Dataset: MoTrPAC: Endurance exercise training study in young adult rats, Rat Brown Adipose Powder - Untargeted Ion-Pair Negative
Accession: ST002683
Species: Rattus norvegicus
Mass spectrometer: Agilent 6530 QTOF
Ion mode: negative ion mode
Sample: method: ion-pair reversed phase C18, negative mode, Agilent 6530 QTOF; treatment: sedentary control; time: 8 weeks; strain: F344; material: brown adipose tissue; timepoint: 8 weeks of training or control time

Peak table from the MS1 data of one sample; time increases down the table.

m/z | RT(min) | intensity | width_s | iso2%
445.978 | 5.74 | 3.2e3 | 7 | -
342.925 | 5.74 | 3.0e3 | 5 | -
288.951 | 5.74 | 2.9e3 | 8 | -
103.921 | 5.74 | 2.9e3 | 14 | -
402.946 | 5.74 | 2.8e3 | 6 | -
384.973 | 5.74 | 2.6e3 | 5 | -
145.015 | 5.74 | 2.6e3 | 7 | -
352.981 | 5.74 | 2.3e3 | 5 | -
202.929 | 5.74 | 2.3e3 | 4 | -
181.012 | 5.74 | 2.3e3 | 5 | -
112.989 | 5.75 | 7.2e3 | 5 | -
100.934 | 5.75 | 3.6e3 | 13 | -
317.969 | 5.75 | 3.2e3 | 8 | -
111.010 | 5.75 | 2.7e3 | 7 | -
175.025 | 5.75 | 2.6e3 | 6 | -
365.036 | 5.75 | 2.4e3 | 6 | -
330.999 | 5.77 | 2.3e3 | 9 | -
119.036 | 5.79 | 6.3e3 | 4 | -
401.059 | 5.80 | 4.9e3 | 8 | -
321.964 | 5.80 | 3.0e3 | 9 | -
453.969 | 5.80 | 2.6e3 | 5 | -
308.100 | 5.82 | 9.5e3 | 7 | -
102.977 | 5.82 | 6.5e3 | 6 | -
489.983 | 5.82 | 4.8e3 | 4 | -
500.125 | 5.82 | 3.2e3 | 5 | -
437.071 | 5.84 | 7.3e3 | 4 | -
554.150 | 5.84 | 4.5e3 | 4 | -
455.082 | 5.84 | 3.2e3 | 4 | -
459.053 | 5.84 | 2.6e3 | 3 | -
134.896 | 5.84 | 2.5e3 | 4 | -
209.031 | 5.85 | 1.2e4 | 9 | -
316.036 | 5.85 | 9.5e3 | 5 | -
80.966 | 5.85 | 6.7e3 | 3 | -
290.946 | 5.85 | 5.1e3 | 7 | -
391.970 | 5.85 | 4.4e3 | 8 | -
327.050 | 5.85 | 4.4e3 | 6 | -
185.014 | 5.85 | 3.7e3 | 5 | -
591.178 | 5.85 | 3.5e3 | 5 | -
362.293 | 5.85 | 3.0e3 | 5 | -
103.005 | 5.87 | 1.2e4 | 5 | -
419.965 | 5.87 | 1.2e4 | 4 | 9
129.020 | 5.87 | 1.1e4 | 13 | -
87.010 | 5.87 | 1.0e4 | 9 | -
465.970 | 5.87 | 9.5e3 | 6 | -
101.026 | 5.87 | 8.7e3 | 6 | -
447.960 | 5.87 | 8.5e3 | 4 | -
437.975 | 5.87 | 6.7e3 | 5 | -
383.048 | 5.87 | 6.3e3 | 8 | -
355.053 | 5.87 | 5.7e3 | 5 | -
57.036 | 5.87 | 5.1e3 | 12 | -
228.946 | 5.87 | 4.5e3 | 7 | -
463.957 | 5.87 | 3.3e3 | 3 | -
211.003 | 5.87 | 3.0e3 | 3 | -
343.021 | 5.87 | 2.9e3 | 6 | -
443.814 | 5.89 | 4.6e3 | 5 | -
759.725 | 5.89 | 3.3e3 | 9 | -
836.097 | 5.89 | 3.3e3 | 4 | -
444.819 | 5.89 | 2.8e3 | 7 | -
288.998 | 5.89 | 2.7e3 | 5 | -
270.988 | 5.89 | 2.3e3 | 5 | -
639.766 | 5.90 | 6.5e3 | 7 | -
582.068 | 5.90 | 5.8e3 | 9 | -
618.162 | 5.90 | 4.4e3 | 4 | -
800.003 | 5.90 | 4.2e3 | 9 | -
680.045 | 5.90 | 3.8e3 | 9 | -
541.789 | 5.90 | 3.7e3 | 7 | -
1037.929 | 5.90 | 2.7e3 | 10 | 28
857.700 | 5.90 | 2.7e3 | 7 | -
285.024 | 5.90 | 2.5e3 | 6 | -
716.140 | 5.90 | 2.5e3 | 4 | -
642.774 | 5.92 | 4.3e3 | 8 | -
319.827 | 5.92 | 3.5e3 | 8 | -
448.818 | 5.92 | 3.4e3 | 9 | -
316.830 | 5.92 | 3.0e3 | 8 | -
348.844 | 5.92 | 3.0e3 | 9 | -
321.828 | 5.92 | 2.9e3 | 6 | -
546.795 | 5.92 | 2.8e3 | 6 | -
414.806 | 5.92 | 2.5e3 | 6 | -
728.794 | 5.94 | 1.2e4 | 8 | -
488.878 | 5.94 | 1.1e4 | 9 | -
446.821 | 5.94 | 9.3e3 | 9 | -
510.860 | 5.94 | 8.7e3 | 6 | -
544.798 | 5.94 | 6.5e3 | 8 | -
320.826 | 5.94 | 4.4e3 | 8 | -
586.855 | 5.94 | 4.0e3 | 8 | -
826.772 | 5.94 | 3.9e3 | 6 | -
611.144 | 5.94 | 3.9e3 | 20 | -
764.731 | 5.94 | 3.7e3 | 8 | -
420.804 | 5.94 | 3.4e3 | 6 | -
608.836 | 5.94 | 3.1e3 | 6 | -
426.022 | 5.94 | 3.0e3 | 9 | -
862.705 | 5.94 | 2.9e3 | 9 | -
940.712 | 5.94 | 2.4e3 | 6 | -
428.849 | 5.95 | 1.2e4 | 10 | -
762.733 | 5.95 | 8.2e3 | 9 | -
198.919 | 5.95 | 6.8e3 | 9 | -
322.827 | 5.95 | 6.1e3 | 8 | -
848.753 | 5.95 | 5.9e3 | 9 | -
860.708 | 5.95 | 5.4e3 | 8 | -
1017.967 | 5.95 | 5.3e3 | 9 | -
882.691 | 5.95 | 4.9e3 | 9 | -
664.756 | 5.95 | 4.8e3 | 9 | -
980.668 | 5.95 | 4.4e3 | 8 | -
946.728 | 5.95 | 3.8e3 | 9 | -
956.679 | 5.95 | 3.6e3 | 9 | -
974.650 | 5.95 | 3.4e3 | 8 | -
318.827 | 5.95 | 2.7e3 | 8 | -
324.829 | 5.95 | 2.7e3 | 8 | -
982.666 | 5.95 | 2.5e3 | 8 | -
666.753 | 5.95 | 2.3e3 | 9 | -
876.674 | 5.95 | 2.3e3 | 9 | -
330.874 | 5.97 | 3.5e3 | 12 | -
434.865 | 5.99 | 1.2e4 | 12 | -
646.784 | 5.99 | 1.2e4 | 10 | -
750.776 | 5.99 | 8.4e3 | 11 | -
864.720 | 5.99 | 8.0e3 | 9 | -
652.800 | 5.99 | 6.6e3 | 9 | -
962.694 | 5.99 | 6.0e3 | 10 | -
336.888 | 5.99 | 4.9e3 | 14 | -
296.897 | 5.99 | 3.3e3 | 8 | -
566.779 | 5.99 | 2.6e3 | 10 | -
1094.610 | 5.99 | 2.3e3 | 9 | -
388.066 | 6.02 | 6.2e3 | 6 | -
290.089 | 6.02 | 4.7e3 | 4 | -
196.895 | 6.04 | 2.5e3 | 6 | -
870.736 | 6.04 | 2.4e3 | 9 | -
132.901 | 6.05 | 9.3e3 | 14 | -
137.892 | 6.05 | 6.6e3 | 14 | -
548.808 | 6.05 | 4.8e3 | 12 | -
766.742 | 6.05 | 4.6e3 | 9 | -
459.010 | 6.05 | 3.1e3 | 13 | -
554.822 | 6.05 | 3.1e3 | 11 | -
668.767 | 6.05 | 2.9e3 | 7 | -
772.759 | 6.05 | 2.6e3 | 4 | -
886.697 | 6.05 | 2.4e3 | 8 | -
399.948 | 6.07 | 1.2e4 | 13 | 73
456.011 | 6.07 | 7.6e3 | 14 | 77
270.797 | 6.09 | 2.8e3 | 13 | -
450.830 | 6.09 | 2.3e3 | 11 | -
70.947 | 6.10 | 1.2e4 | 18 | -
99.926 | 6.10 | 4.0e3 | 12 | -
403.944 | 6.10 | 2.7e3 | 9 | -
957.970 | 6.17 | 6.2e3 | 20 | -
153.869 | 6.17 | 5.8e3 | 13 | -
438.942 | 6.17 | 3.1e3 | 12 | -
155.866 | 6.19 | 3.7e3 | 13 | -
72.944 | 6.22 | 7.9e3 | 16 | -
436.943 | 6.22 | 4.6e3 | 15 | -
476.958 | 6.22 | 4.0e3 | 8 | -
956.974 | 6.25 | 3.7e3 | 18 | -
779.082 | 6.27 | 1.0e4 | 5 | -
1083.076 | 6.27 | 8.4e3 | 5 | 17
525.073 | 6.27 | 5.2e3 | 5 | -
598.994 | 6.27 | 4.3e3 | 6 | 51
199.002 | 6.27 | 3.7e3 | 6 | -
915.005 | 6.27 | 3.6e3 | 5 | -
592.977 | 6.27 | 3.6e3 | 6 | -
899.041 | 6.27 | 2.9e3 | 6 | -
1077.059 | 6.27 | 2.5e3 | 5 | -
1099.041 | 6.27 | 2.3e3 | 5 | -
823.046 | 6.29 | 9.4e3 | 5 | -
316.981 | 6.29 | 9.2e3 | 6 | 35
378.982 | 6.29 | 7.9e3 | 8 | -
921.022 | 6.29 | 7.4e3 | 6 | 12
817.031 | 6.29 | 6.1e3 | 5 | -
78.960 | 6.29 | 5.6e3 | 7 | -
660.993 | 6.29 | 5.3e3 | 6 | -
281.004 | 6.29 | 4.1e3 | 4 | -
654.977 | 6.29 | 4.1e3 | 7 | -
758.970 | 6.29 | 3.7e3 | 9 | -
557.003 | 6.29 | 3.5e3 | 5 | -
943.003 | 6.29 | 3.3e3 | 5 | -
936.987 | 6.29 | 3.2e3 | 7 | 22
59.015 | 6.29 | 3.0e3 | 6 | -
374.991 | 6.29 | 2.7e3 | 6 | -
774.935 | 6.29 | 2.6e3 | 6 | -
958.971 | 6.29 | 2.5e3 | 9 | -
712.935 | 6.29 | 2.4e3 | 6 | -
752.955 | 6.29 | 2.4e3 | 5 | -
1034.963 | 6.29 | 2.4e3 | 7 | -
1105.056 | 6.29 | 2.3e3 | 5 | -
341.026 | 6.30 | 8.0e3 | 5 | -
299.006 | 6.30 | 4.7e3 | 4 | -
116.929 | 6.30 | 3.8e3 | 6 | -
141.017 | 6.30 | 3.4e3 | 4 | -
780.953 | 6.30 | 2.4e3 | 5 | -
247.014 | 6.32 | 6.6e3 | 3 | -
359.027 | 6.32 | 4.8e3 | 3 | -
389.038 | 6.32 | 3.4e3 | 3 | -
477.032 | 6.35 | 3.8e3 | 16 | -
1010.027 | 6.40 | 1.1e4 | 9 | 7
128.035 | 6.44 | 5.8e3 | 7 | -
406.318 | 6.44 | 5.2e3 | 7 | -
325.008 | 6.44 | 4.3e3 | 7 | 59
370.224 | 6.44 | 3.0e3 | 10 | -
240.049 | 6.45 | 3.0e3 | 6 | -
549.036 | 6.45 | 2.4e3 | 4 | -
389.038 | 6.47 | 1.1e4 | 6 | -
346.991 | 6.47 | 9.4e3 | 8 | -
531.062 | 6.47 | 7.8e3 | 5 | -
